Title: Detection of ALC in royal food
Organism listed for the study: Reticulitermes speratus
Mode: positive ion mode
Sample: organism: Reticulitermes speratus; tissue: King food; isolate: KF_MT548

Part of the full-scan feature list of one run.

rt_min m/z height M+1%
0.06 141.0911 3.8e5 -
0.07 224.0766 5.8e5 -
0.07 452.2034 1.7e5 -
0.07 183.1746 1.1e5 -
0.08 143.1069 3.4e6 -
0.08 294.9199 9.9e5 -
0.08 122.9753 4.2e5 -
0.08 197.0067 2.4e5 -
0.09 129.1278 2.2e6 -
0.09 199.1649 1.3e5 -
0.10 149.0124 2.5e7 6
0.10 217.0161 4.8e5 -
0.11 116.9864 3.5e7 2
0.11 121.0081 5.6e6 -
0.11 165.0609 9.9e5 -
0.12 149.0124 5.9e7 2
0.12 125.0393 3.8e7 2
0.12 149.0033 2.7e7 2
0.12 181.0291 2.6e7 3
0.12 153.0341 1.4e7 -
0.12 182.9027 1.4e7 -
0.12 134.9969 1.2e7 -
0.12 139.0549 1.1e7 -
0.12 162.9917 6.3e6 -
0.12 172.9791 4.8e6 -
0.12 107.0289 4.7e6 -
0.12 167.0229 3.7e6 -
0.12 214.9290 3.4e6 -
0.12 153.0704 3.3e6 -
0.12 209.0603 2.9e6 -
0.12 135.0235 2.8e6 -
0.12 277.0960 2.2e6 -
0.12 174.9759 1.8e6 -
0.12 102.9709 1.6e6 -
0.12 181.9031 1.5e6 -
0.12 140.9527 1.5e6 -
0.12 167.0497 1.1e6 -
0.12 233.0697 9.6e5 -
0.12 130.9655 9.5e5 -
0.12 134.0357 9.3e5 -
0.12 101.0089 8.1e5 -
0.12 136.0046 8.0e5 -
0.12 179.9030 7.4e5 -
0.12 142.9496 6.7e5 -
0.12 242.9600 6.3e5 -
0.12 119.0193 4.6e5 -
0.12 213.9296 4.2e5 -
0.12 133.0974 4.1e5 -
0.12 228.9080 4.0e5 -
0.12 158.9742 3.1e5 -
0.13 116.9864 4.9e7 2
0.13 139.0733 2.8e7 5
0.13 177.0074 9.6e6 -
0.13 141.0888 3.5e6 -
0.13 115.0371 2.4e6 -
0.13 174.9917 2.2e6 -
0.13 235.0492 2.0e6 -
0.13 207.0180 1.8e6 -
0.13 161.0661 1.3e6 -
0.13 195.0447 1.2e6 -
0.13 299.1620 1.2e6 -
0.13 156.0769 1.1e6 -
0.13 195.0543 9.5e5 -
0.13 219.0541 9.1e5 -
0.13 198.9852 7.8e5 -
0.13 209.0698 6.8e5 -
0.13 222.9710 5.8e5 -
0.13 161.0297 5.6e5 -
0.13 527.1581 5.4e5 -
0.13 427.0757 5.3e5 -
0.13 130.0502 5.0e5 -
0.13 200.9133 4.2e5 -
0.13 265.0233 4.1e5 -
0.13 103.9786 4.0e5 -
0.13 147.1129 4.0e5 -
0.13 250.9926 3.8e5 -
0.13 236.9768 2.9e5 -
0.14 309.2039 1.7e7 9
0.14 177.0437 1.5e7 3
0.14 193.0291 6.0e6 -
0.14 145.0175 5.7e6 -
0.14 203.0530 4.0e6 -
0.14 393.0834 3.6e6 15
0.14 163.0280 3.3e6 -
0.14 274.9320 1.2e6 -
0.14 192.1598 1.0e6 -
0.14 193.0386 8.7e5 -
0.14 317.1726 8.3e5 -
0.14 334.8987 8.0e5 -
0.14 189.0073 7.8e5 -
0.14 127.0733 7.6e5 -
0.14 201.0104 7.2e5 -
0.14 195.0631 5.6e5 -
0.14 195.0267 4.9e5 -
0.14 224.9564 4.5e5 -
0.14 247.0858 3.8e5 -
0.14 246.9437 3.6e5 -
0.14 333.1674 3.5e5 -
0.14 147.0766 3.3e5 -
0.14 237.0915 3.3e5 -
0.14 261.0918 2.8e5 -
0.14 336.9028 2.5e5 -
0.15 175.0280 1.4e7 3
0.15 365.1055 4.7e6 -
0.15 189.0526 3.2e6 -
0.15 207.0446 2.7e6 -
0.15 231.0996 2.7e6 -
0.15 414.2155 2.5e6 19
0.15 168.9233 2.5e6 -
0.15 261.1310 2.0e6 -
0.15 231.1205 1.4e6 -
0.15 220.9349 9.0e5 -
0.15 169.1202 9.0e5 -
0.15 196.9617 8.7e5 -
0.15 228.9999 8.6e5 -
0.15 152.9473 8.2e5 -
0.15 315.1780 7.7e5 -
0.15 315.1568 7.7e5 -
0.15 158.9643 7.6e5 -
0.15 237.1463 7.2e5 -
0.15 209.0336 6.9e5 -
0.15 152.0126 6.7e5 -
0.15 223.0941 6.4e5 -
0.15 205.0687 6.3e5 -
0.15 257.1360 6.0e5 -
0.15 189.0437 5.8e5 -
0.15 198.9947 5.2e5 -
0.15 233.0788 5.1e5 -
0.15 421.3176 5.1e5 -
0.15 773.4925 5.0e5 -
0.15 251.1255 4.9e5 -
0.15 548.3303 4.9e5 -
0.15 104.1075 4.9e5 -
0.15 103.0072 4.3e5 -
0.15 173.0745 4.2e5 -
0.15 229.0750 4.1e5 -
0.15 166.0865 4.0e5 -
0.15 289.1413 3.8e5 -
0.15 381.0797 3.7e5 -
0.15 289.0208 3.7e5 -
0.15 348.9906 3.4e5 -
0.15 235.0855 3.3e5 -
0.15 153.0524 3.3e5 -
0.15 156.9691 3.3e5 -
0.15 233.0598 3.2e5 -
0.15 134.1178 3.2e5 -
0.15 129.9996 3.1e5 -
0.15 208.1313 3.0e5 -
0.15 226.1052 2.9e5 -
0.15 130.0866 2.5e5 -
0.16 215.1257 9.4e7 9
0.16 217.1049 1.7e7 6
0.16 167.1046 1.5e7 -
0.16 273.1675 1.4e7 8
0.16 175.0185 5.2e6 -
0.16 185.1151 5.0e6 -
0.16 213.1465 4.1e6 -
0.16 118.0867 3.6e6 -
0.16 204.1233 3.1e6 8
0.16 159.0504 3.0e6 10
0.16 271.1882 2.5e6 15
0.16 227.1256 2.1e6 -
0.16 155.0680 1.9e6 -
0.16 263.0893 1.5e6 -
0.16 150.1126 1.4e6 -
0.16 199.1308 1.4e6 -
0.16 225.1100 1.3e6 -
0.16 264.9610 1.1e6 -
0.16 202.1805 1.1e6 -
0.16 181.0653 9.6e5 -
0.16 213.1101 9.5e5 -
0.16 305.1572 8.6e5 -
0.16 308.9872 8.4e5 -
0.16 240.9444 8.4e5 -
0.16 332.9485 8.3e5 -
0.16 154.9076 8.1e5 -
0.16 196.9735 8.1e5 -
0.16 226.9517 8.1e5 -
0.16 202.9906 7.8e5 -
0.16 184.0947 7.6e5 -
0.16 289.1622 6.6e5 -
0.16 134.4998 6.3e5 -
0.16 250.9720 5.7e5 -
0.16 226.1415 5.7e5 -
0.16 195.1107 5.2e5 -
0.16 269.1362 5.2e5 -
0.16 261.1010 5.0e5 -
0.16 259.1323 4.8e5 -
0.16 376.9743 4.7e5 -
0.16 239.0892 4.6e5 -
0.16 263.1257 4.3e5 -
0.16 241.1411 4.1e5 -
0.16 161.0391 4.0e5 -
0.16 222.9769 4.0e5 -
0.16 222.1466 3.8e5 -
0.16 281.1723 3.6e5 -
0.16 139.0368 3.4e5 -
0.16 352.9090 3.4e5 -
0.16 158.0871 3.4e5 -
0.16 349.1633 3.3e5 -
0.16 207.9950 3.3e5 -
0.16 144.0633 3.1e5 -
0.16 236.6280 3.0e5 -
0.16 286.9517 2.7e5 -
0.16 237.0554 2.7e5 -
0.17 135.0031 1.3e7 -
0.17 201.0438 4.8e6 -
0.17 151.0548 2.9e6 -
0.17 259.1518 2.4e6 -
0.17 171.0995 1.9e6 -
0.17 158.0031 1.8e6 -
0.17 209.1150 1.4e6 -
0.17 270.9779 1.4e6 -
0.17 146.1177 1.2e6 -
0.17 172.0946 1.2e6 -
0.17 266.1727 1.1e6 -
0.17 149.0390 1.0e6 -
0.17 135.9995 9.2e5 -
0.17 165.0704 8.7e5 -
0.17 271.1519 8.4e5 -
0.17 251.1854 7.7e5 -
0.17 128.5650 7.7e5 -
0.17 207.0994 7.5e5 -
0.17 194.1155 6.8e5 -
0.17 223.1308 6.6e5 -
0.17 590.3772 6.6e5 -
0.17 331.1517 6.2e5 -
0.17 250.1778 6.2e5 -
0.17 319.1519 5.7e5 -
0.17 156.0149 5.7e5 -
0.17 188.2012 5.7e5 -
0.17 165.0889 5.4e5 -
0.17 187.0818 5.3e5 -
0.17 277.1412 5.1e5 -
0.17 247.1307 5.0e5 -
0.17 195.1230 4.9e5 -
0.17 136.0736 4.8e5 -
0.17 127.4919 4.8e5 -
0.17 182.0814 4.6e5 -
0.17 197.1151 4.5e5 -
0.17 139.0049 4.2e5 -
0.17 159.0630 4.0e5 -
0.17 210.0107 4.0e5 -
0.17 288.9220 3.9e5 -
0.17 271.1155 3.6e5 -
0.17 199.0945 3.4e5 -
0.17 413.2655 3.2e5 -
0.17 347.1468 3.2e5 -
0.17 263.1623 3.0e5 -
0.17 249.1829 3.0e5 -
0.17 172.1699 2.7e5 -
0.17 150.5128 2.6e5 -
0.17 194.0325 2.6e5 -
0.18 398.2417 4.2e7 17
0.18 183.1358 3.8e6 8
0.18 107.5417 2.4e6 -
0.18 245.0788 2.0e6 -
0.18 116.0494 1.9e6 -
0.18 299.1103 1.9e6 -
0.18 229.1411 1.8e6 -
0.18 241.1776 1.3e6 -
0.18 127.5572 1.1e6 -
0.18 116.0711 1.0e6 -
0.18 211.0945 8.9e5 -
0.18 147.5075 8.8e5 -
0.18 212.1187 7.9e5 -
0.18 168.0508 7.6e5 -
0.18 150.9770 7.6e5 -
0.18 245.1361 6.2e5 -
0.18 315.0041 5.7e5 -
0.18 123.0571 5.1e5 -
0.18 115.0071 4.3e5 -
0.18 249.1462 4.2e5 -
0.18 331.2096 4.1e5 -
0.18 247.0169 4.0e5 -
0.18 209.0787 4.0e5 -
0.18 168.0997 3.9e5 -
0.18 149.0486 3.9e5 -
0.18 219.0630 3.8e5 -
0.18 191.1046 3.7e5 -
0.18 193.0838 3.4e5 -
0.18 240.9686 3.3e5 -
0.18 157.5206 3.1e5 -
0.19 173.0788 7.8e7 6
0.19 143.0019 1.2e7 3
0.19 376.2596 6.7e6 14
0.19 239.1620 5.8e6 8
0.19 157.0838 5.7e6 -
0.19 184.0284 5.7e6 -
0.19 156.0423 2.4e6 -
0.19 147.0235 2.1e6 -
0.19 179.0497 2.1e6 -
0.19 195.0995 2.0e6 -
0.19 165.0340 1.8e6 -
0.19 119.0496 1.7e6 -
0.19 221.0603 1.7e6 -
0.19 187.0943 1.6e6 -
0.19 182.1906 1.3e6 -
0.19 132.1022 1.2e6 -
0.19 158.1541 1.1e6 -
0.19 114.5495 1.0e6 -
0.19 118.1231 9.9e5 -
0.19 139.0505 9.6e5 -
0.19 149.9529 9.3e5 -
0.19 148.0051 8.2e5 -
0.19 156.5127 8.2e5 -
0.19 168.1078 7.5e5 -
0.19 197.0787 6.8e5 -
0.19 143.5049 6.4e5 -
0.19 138.9998 5.9e5 -
0.19 282.2040 5.6e5 -
0.19 191.0500 5.3e5 -
0.19 349.1835 5.1e5 -
0.19 217.0685 4.6e5 -
0.19 449.3480 4.6e5 -
0.19 170.0665 4.4e5 -
0.19 252.1572 4.1e5 -
0.19 235.0762 3.8e5 -
0.19 245.1152 3.7e5 -
0.19 412.8757 3.7e5 -
0.19 253.1415 3.7e5 -
0.19 366.1087 3.6e5 -
0.19 131.0018 3.6e5 -
0.19 179.0861 3.6e5 -
0.19 216.0893 3.4e5 -
0.19 153.9486 3.3e5 -
0.19 191.0767 3.3e5 -
0.19 199.0580 3.1e5 -
0.19 221.0334 3.1e5 -
0.19 307.1519 3.1e5 -
0.19 275.1468 3.0e5 -
0.19 136.1123 3.0e5 -
0.19 207.0810 3.0e5 -
0.19 145.0348 2.9e5 -
0.19 215.0030 2.9e5 -
0.19 261.1102 2.9e5 -
0.19 211.1307 2.9e5 -
0.19 261.1463 2.3e5 -
0.20 140.0685 7.6e6 -
0.20 186.0440 3.8e6 -
0.20 203.0593 3.7e6 -
0.20 129.0526 2.2e6 -
0.20 162.1127 1.9e6 -
0.20 223.9291 7.9e5 -
0.20 162.0343 7.2e5 -
0.20 151.9498 6.2e5 -
0.20 289.1543 6.1e5 -
0.20 269.2090 5.6e5 -
0.20 130.0082 5.5e5 -
0.20 219.0446 5.4e5 -
0.20 321.1307 4.7e5 -
0.20 205.0837 4.6e5 -
0.20 409.1624 4.1e5 -
0.20 205.0290 4.0e5 -
0.20 121.1228 3.8e5 -
0.20 228.1960 3.6e5 -
0.20 185.0787 3.6e5 -
0.20 168.0207 3.6e5 -
0.20 307.1151 3.5e5 -
0.20 293.1362 3.2e5 -
0.20 255.1206 2.6e5 -
0.20 189.0737 2.4e5 -
0.20 205.0655 2.4e5 -
0.21 143.9970 2.2e6 -
0.21 181.9792 1.2e6 -
0.21 301.1412 9.3e5 -
0.21 215.1202 5.9e5 -
0.21 193.1315 4.7e5 -
0.21 122.0816 4.1e5 -
0.21 190.9796 4.1e5 -
0.21 293.1733 3.9e5 -
0.21 393.2093 3.7e5 -
0.21 117.0914 2.7e5 -
0.21 347.1254 2.6e5 -
0.22 125.9866 1.2e7 3
0.22 158.0127 1.2e7 -
0.22 161.0123 3.0e6 -
0.22 134.0395 1.8e6 -
0.22 193.1437 1.6e6 -
0.22 205.0750 1.5e6 -
0.22 191.0229 1.3e6 -
0.22 190.0293 1.3e6 -
0.22 171.9919 7.4e5 -
0.22 325.1775 7.1e5 -
0.22 148.0551 6.2e5 -
0.22 176.0234 4.9e5 -
0.22 134.9872 3.9e5 -
0.22 168.9840 2.3e5 -
0.22 223.0489 2.1e5 -
0.23 167.0132 3.5e6 -
0.23 277.1798 2.6e6 16
0.23 142.0351 1.6e6 -
0.23 151.0966 1.2e6 -
0.23 163.0184 7.2e5 -
0.23 207.0542 6.5e5 -
0.23 183.9761 5.7e5 -
0.23 221.0699 4.9e5 -
0.23 413.2667 4.0e5 -
0.23 244.1908 3.7e5 -
0.23 190.0389 3.4e5 -
